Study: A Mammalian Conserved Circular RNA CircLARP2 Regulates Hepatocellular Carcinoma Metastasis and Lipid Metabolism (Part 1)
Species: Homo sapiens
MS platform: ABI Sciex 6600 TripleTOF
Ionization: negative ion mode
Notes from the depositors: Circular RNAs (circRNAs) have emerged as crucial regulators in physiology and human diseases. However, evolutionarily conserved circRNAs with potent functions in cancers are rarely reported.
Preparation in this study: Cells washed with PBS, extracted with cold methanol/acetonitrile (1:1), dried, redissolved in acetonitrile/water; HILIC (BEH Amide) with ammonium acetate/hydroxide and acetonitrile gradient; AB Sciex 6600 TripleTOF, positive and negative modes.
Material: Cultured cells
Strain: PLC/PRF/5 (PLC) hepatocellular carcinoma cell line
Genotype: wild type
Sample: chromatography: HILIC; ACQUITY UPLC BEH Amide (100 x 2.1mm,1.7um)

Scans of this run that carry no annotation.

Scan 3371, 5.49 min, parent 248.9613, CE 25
**intense (50-100%)** 112.985
**moderate (10-50%)** 180.912
**faint (0-10%)** 180.923

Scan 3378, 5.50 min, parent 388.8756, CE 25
**intense (50-100%)** 174.956
**moderate (10-50%)** 252.911 / 276.900
**faint (0-10%)** 77.069 / 94.068 / 99.880 / 184.951 / 292.801 / 320.888 / 329.117

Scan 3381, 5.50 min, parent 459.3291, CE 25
**intense (50-100%)** 459.329
**faint (0-10%)** 83.938 / 102.956 / 157.176 / 174.956 / 178.976 / 254.923

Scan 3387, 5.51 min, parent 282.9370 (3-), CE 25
**intense (50-100%)** 146.961
**moderate (10-50%)** 152.979 / 155.016 / 174.955 / 213.749 / 213.772 / 214.950 / 279.298 / 279.725 / 486.704 / 746.160

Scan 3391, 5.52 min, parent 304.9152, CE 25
**intense (50-100%)** 174.956
**moderate (10-50%)** 146.961

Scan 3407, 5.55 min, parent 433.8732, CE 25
**intense (50-100%)** 174.956
**moderate (10-50%)** 150.099 / 161.054 / 216.059 / 216.898 / 266.729

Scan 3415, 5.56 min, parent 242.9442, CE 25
**intense (50-100%)** 174.956
**moderate (10-50%)** 146.961

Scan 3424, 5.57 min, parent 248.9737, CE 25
**intense (50-100%)** 112.985 / 248.974
**moderate (10-50%)** 180.912
**faint (0-10%)** 180.923

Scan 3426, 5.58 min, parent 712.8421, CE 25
**intense (50-100%)** 304.915
**moderate (10-50%)** 80.048 / 112.985 / 129.975 / 229.192 / 282.016 / 372.903
**faint (0-10%)** 268.991

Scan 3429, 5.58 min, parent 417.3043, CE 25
**intense (50-100%)** 212.932 / 214.035 / 280.921 / 301.946
**moderate (10-50%)** 199.202 / 285.053 / 304.984 / 312.906 / 349.197

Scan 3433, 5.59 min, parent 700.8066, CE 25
**intense (50-100%)** 79.873 / 112.985 / 217.994 / 301.904 / 380.850 / 397.830 / 407.173

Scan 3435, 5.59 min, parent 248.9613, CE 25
**intense (50-100%)** 112.985
**moderate (10-50%)** 180.912
**faint (0-10%)** 180.923

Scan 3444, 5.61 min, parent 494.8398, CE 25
**intense (50-100%)** 174.957 / 217.991

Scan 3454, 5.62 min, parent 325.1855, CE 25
**intense (50-100%)** 325.184
**moderate (10-50%)** 174.955 / 189.008 / 213.819
**faint (0-10%)** 104.953 / 144.942 / 146.961 / 188.950 / 213.843 / 256.864 / 301.904

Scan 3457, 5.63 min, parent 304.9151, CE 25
**intense (50-100%)** 174.956
**moderate (10-50%)** 146.961

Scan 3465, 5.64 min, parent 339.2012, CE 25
**intense (50-100%)** 339.201
**faint (0-10%)** 111.062 / 112.985 / 143.176 / 149.027 / 292.908 / 301.949

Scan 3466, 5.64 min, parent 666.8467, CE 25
**intense (50-100%)** 174.956 / 217.994 / 242.943
**moderate (10-50%)** 220.039

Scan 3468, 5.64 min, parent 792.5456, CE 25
**intense (50-100%)** 112.985 / 253.218 / 732.522 / 759.789

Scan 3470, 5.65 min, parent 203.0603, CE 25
**intense (50-100%)** 161.013
**moderate (10-50%)** 203.060
**faint (0-10%)** 114.938 / 118.965 / 156.999 / 158.998

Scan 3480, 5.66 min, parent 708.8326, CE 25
**intense (50-100%)** 112.985 / 174.957 / 511.794
**moderate (10-50%)** 75.106 / 140.838

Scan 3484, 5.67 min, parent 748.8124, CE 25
**intense (50-100%)** 112.985 / 214.037 / 214.060 / 301.904 / 327.262 / 408.874
**moderate (10-50%)** 184.828 / 347.169 / 476.856 / 717.353 / 740.823

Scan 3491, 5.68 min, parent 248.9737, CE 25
**intense (50-100%)** 112.985 / 248.974
**moderate (10-50%)** 180.912
**faint (0-10%)** 180.923

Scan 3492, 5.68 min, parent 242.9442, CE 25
**intense (50-100%)** 174.956
**moderate (10-50%)** 146.961

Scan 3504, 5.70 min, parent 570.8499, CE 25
**intense (50-100%)** 304.915
**moderate (10-50%)** 174.956 / 214.756 / 214.777 / 265.874 / 297.685 / 349.886 / 365.042 / 434.874 / 522.738

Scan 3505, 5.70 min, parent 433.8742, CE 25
**intense (50-100%)** 174.956
**moderate (10-50%)** 107.499 / 171.921 / 210.558 / 274.502 / 300.166

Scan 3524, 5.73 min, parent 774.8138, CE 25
**intense (50-100%)** 112.985 / 115.888 / 216.055 / 304.914 / 434.874
**moderate (10-50%)** 130.023 / 214.947 / 325.259

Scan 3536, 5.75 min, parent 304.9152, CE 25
**intense (50-100%)** 174.956
**moderate (10-50%)** 146.961

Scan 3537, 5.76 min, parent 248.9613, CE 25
**intense (50-100%)** 112.985
**moderate (10-50%)** 180.909
**faint (0-10%)** 180.923

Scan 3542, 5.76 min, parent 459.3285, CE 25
**intense (50-100%)** 459.329
**moderate (10-50%)** 174.956 / 214.269
**faint (0-10%)** 102.956 / 112.985 / 143.099 / 254.920

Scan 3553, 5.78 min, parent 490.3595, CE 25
**intense (50-100%)** 490.360
**moderate (10-50%)** 174.957
**faint (0-10%)** 159.948 / 406.794

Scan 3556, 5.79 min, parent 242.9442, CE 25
**intense (50-100%)** 174.956
**moderate (10-50%)** 146.961

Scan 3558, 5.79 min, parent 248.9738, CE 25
**intense (50-100%)** 112.985 / 248.974
**moderate (10-50%)** 180.912
**faint (0-10%)** 180.924

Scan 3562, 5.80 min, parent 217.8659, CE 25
**intense (50-100%)** 127.870 / 159.860
**moderate (10-50%)** 117.502 / 146.961
**faint (0-10%)** 115.185

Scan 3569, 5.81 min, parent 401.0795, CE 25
**intense (50-100%)** 112.985
**moderate (10-50%)** 88.954 / 180.973 / 248.905 / 264.875 / 264.937 / 313.101 / 331.110 / 357.090

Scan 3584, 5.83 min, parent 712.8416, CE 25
**intense (50-100%)** 304.914
**moderate (10-50%)** 112.985 / 174.956 / 242.944 / 372.902 / 440.894 / 675.514

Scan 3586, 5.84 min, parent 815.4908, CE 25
**intense (50-100%)** 102.933 / 109.914 / 216.875 / 217.766 / 277.217 / 381.320

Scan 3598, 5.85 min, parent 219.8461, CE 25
**intense (50-100%)** 219.846
**faint (0-10%)** 129.867 / 161.857 / 172.978

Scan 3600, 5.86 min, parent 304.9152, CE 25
**intense (50-100%)** 174.956
**moderate (10-50%)** 146.961

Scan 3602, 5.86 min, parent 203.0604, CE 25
**intense (50-100%)** 161.013
**moderate (10-50%)** 203.060
**faint (0-10%)** 114.938 / 118.966 / 156.999

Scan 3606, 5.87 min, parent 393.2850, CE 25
**intense (50-100%)** 123.998
**moderate (10-50%)** 174.956 / 189.008 / 216.067 / 325.184 / 393.289
**faint (0-10%)** 111.983 / 182.874 / 253.947

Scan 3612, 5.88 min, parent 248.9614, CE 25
**intense (50-100%)** 112.985
**moderate (10-50%)** 180.912
**faint (0-10%)** 180.924

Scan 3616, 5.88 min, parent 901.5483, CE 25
**intense (50-100%)** 214.577 / 901.548
**moderate (10-50%)** 88.383 / 122.497 / 134.890 / 164.237 / 684.110

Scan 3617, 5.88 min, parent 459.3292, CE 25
**intense (50-100%)** 459.330
**moderate (10-50%)** 174.955 / 213.974 / 364.657
**faint (0-10%)** 194.951

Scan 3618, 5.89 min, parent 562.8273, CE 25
**intense (50-100%)** 215.712 / 296.884
**moderate (10-50%)** 78.606 / 79.361 / 86.612 / 100.619 / 271.967 / 395.209

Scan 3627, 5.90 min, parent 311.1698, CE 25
**intense (50-100%)** 174.956
**faint (0-10%)** 146.961 / 311.170

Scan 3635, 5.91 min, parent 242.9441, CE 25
**intense (50-100%)** 174.956
**moderate (10-50%)** 146.961

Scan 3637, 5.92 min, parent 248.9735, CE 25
**intense (50-100%)** 112.985 / 248.974
**moderate (10-50%)** 180.912
**faint (0-10%)** 180.924

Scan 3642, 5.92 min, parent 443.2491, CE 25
**intense (50-100%)** 359.155 / 427.218
**moderate (10-50%)** 443.250
**faint (0-10%)** 102.956

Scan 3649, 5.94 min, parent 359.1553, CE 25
**intense (50-100%)** 359.155
**faint (0-10%)** 99.114 / 112.985 / 154.898 / 154.995 / 164.927 / 216.004 / 295.283

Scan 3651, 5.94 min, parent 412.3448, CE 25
**intense (50-100%)** 213.913
**moderate (10-50%)** 120.147 / 165.844 / 178.152 / 180.109 / 183.824 / 213.893 / 246.765 / 276.918

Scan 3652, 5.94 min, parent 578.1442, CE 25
**intense (50-100%)** 533.145
**moderate (10-50%)** 305.923 / 578.147
**faint (0-10%)** 81.913 / 112.985 / 120.059 / 170.052 / 174.956 / 304.920 / 326.720

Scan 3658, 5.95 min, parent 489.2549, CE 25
**intense (50-100%)** 216.945 / 284.933 / 359.155 / 427.217
**moderate (10-50%)** 76.995 / 148.957 / 174.956 / 214.181 / 443.248

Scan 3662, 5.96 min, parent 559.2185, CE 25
**intense (50-100%)** 559.218
**moderate (10-50%)** 213.865 / 286.937
**faint (0-10%)** 174.956

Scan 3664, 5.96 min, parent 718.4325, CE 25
**intense (50-100%)** 112.985
**moderate (10-50%)** 174.956 / 199.982 / 217.991 / 242.945 / 595.897
**faint (0-10%)** 165.008

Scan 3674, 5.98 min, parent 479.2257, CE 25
**intense (50-100%)** 274.904
**moderate (10-50%)** 206.916 / 238.051 / 280.874 / 301.944 / 342.897 / 470.217

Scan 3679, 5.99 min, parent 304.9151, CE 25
**intense (50-100%)** 174.956
**moderate (10-50%)** 146.961

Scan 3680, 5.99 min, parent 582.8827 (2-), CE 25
**intense (50-100%)** 174.956 / 242.944
**moderate (10-50%)** 214.304 / 310.932 / 378.863 / 378.920
**faint (0-10%)** 83.981 / 85.128 / 114.451 / 212.075 / 420.280

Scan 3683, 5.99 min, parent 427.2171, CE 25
**intense (50-100%)** 427.217
**faint (0-10%)** 135.096 / 215.994 / 291.884

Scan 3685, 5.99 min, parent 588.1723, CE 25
**intense (50-100%)** 499.185 / 543.173
**moderate (10-50%)** 83.053 / 112.985 / 174.956 / 401.820 / 441.238 / 530.167 / 588.172

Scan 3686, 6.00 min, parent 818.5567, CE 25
**intense (50-100%)** 112.985 / 220.140 / 281.249 / 758.538
**moderate (10-50%)** 180.972
